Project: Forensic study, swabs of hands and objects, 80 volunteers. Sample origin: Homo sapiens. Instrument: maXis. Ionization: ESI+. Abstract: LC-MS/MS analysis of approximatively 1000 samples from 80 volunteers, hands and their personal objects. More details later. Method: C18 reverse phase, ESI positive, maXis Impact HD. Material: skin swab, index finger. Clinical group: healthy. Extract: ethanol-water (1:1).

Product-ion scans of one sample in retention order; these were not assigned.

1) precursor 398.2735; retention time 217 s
m/z	intensità [%]
103.0754	30
117.0901	18
123.0417	11
129.0891	24
147.1007	30
173.1147	18
191.1277	19
381.2515	20
382.2414	14
398.2730	100

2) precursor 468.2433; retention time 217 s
m/z	intensità [%]
155.0778	63
173.0807	62
217.1078	100
218.1088	43
235.1221	75
323.1678	63
383.1594	82
433.1935	58
451.2253	62
466.2584	65

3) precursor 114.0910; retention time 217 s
m/z	intensità [%]
79.0517	8
114.0909	100

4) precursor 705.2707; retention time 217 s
m/z	intensità [%]
93.8926	14
137.0619	16
181.0480	100
182.0473	17
183.0563	13
275.1273	13
327.1583	14
343.1013	50
344.0909	16
407.2155	15

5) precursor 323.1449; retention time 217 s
m/z	intensità [%]
120.0926	23
179.0991	21
182.9209	22
186.0909	21
218.0923	21
226.0966	21
258.1167	21
279.1581	21
314.6806	21
323.1442	100

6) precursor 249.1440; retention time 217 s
m/z	intensità [%]
139.0487	15
150.8549	14
165.0673	16
177.1253	20
198.0544	15
201.1776	20
203.0814	16
218.1363	14
231.1008	14
249.1477	100

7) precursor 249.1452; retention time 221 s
m/z	intensità [%]
99.0803	33
123.0448	40
153.0554	32
161.0642	32
190.0656	35
196.0947	33
199.0993	41
209.0836	41
217.0184	33
249.1412	100

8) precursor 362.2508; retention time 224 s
m/z	intensità [%]
155.1036	53
167.0656	99
202.1000	95
203.1053	54
283.2451	53
326.2388	100
327.2144	73
344.2372	60
345.2607	56
360.0173	56

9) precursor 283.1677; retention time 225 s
m/z	intensità [%]
107.0490	100
109.0942	23
139.0372	14
147.0836	23
182.0618	14
189.1301	43
199.0575	14
237.0989	16
247.1670	14
283.1644	62

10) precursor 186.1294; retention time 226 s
m/z	intensità [%]
125.9921	33
127.0884	70
154.0507	29
163.1137	100
167.0167	27
169.1196	25
173.8783	24
181.1267	80
182.1180	29
186.1271	100

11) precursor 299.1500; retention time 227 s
m/z	intensità [%]
111.0441	42
171.0641	42
175.0667	41
196.0621	48
198.1868	67
199.0733	100
228.0139	49
239.0815	49
272.1089	45
279.1242	42

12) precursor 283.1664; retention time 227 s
m/z	intensità [%]
83.0494	83
95.0849	83
125.0931	90
156.0631	92
174.0697	88
183.1050	84
245.1334	100
253.1121	95
262.0899	90
262.1125	86
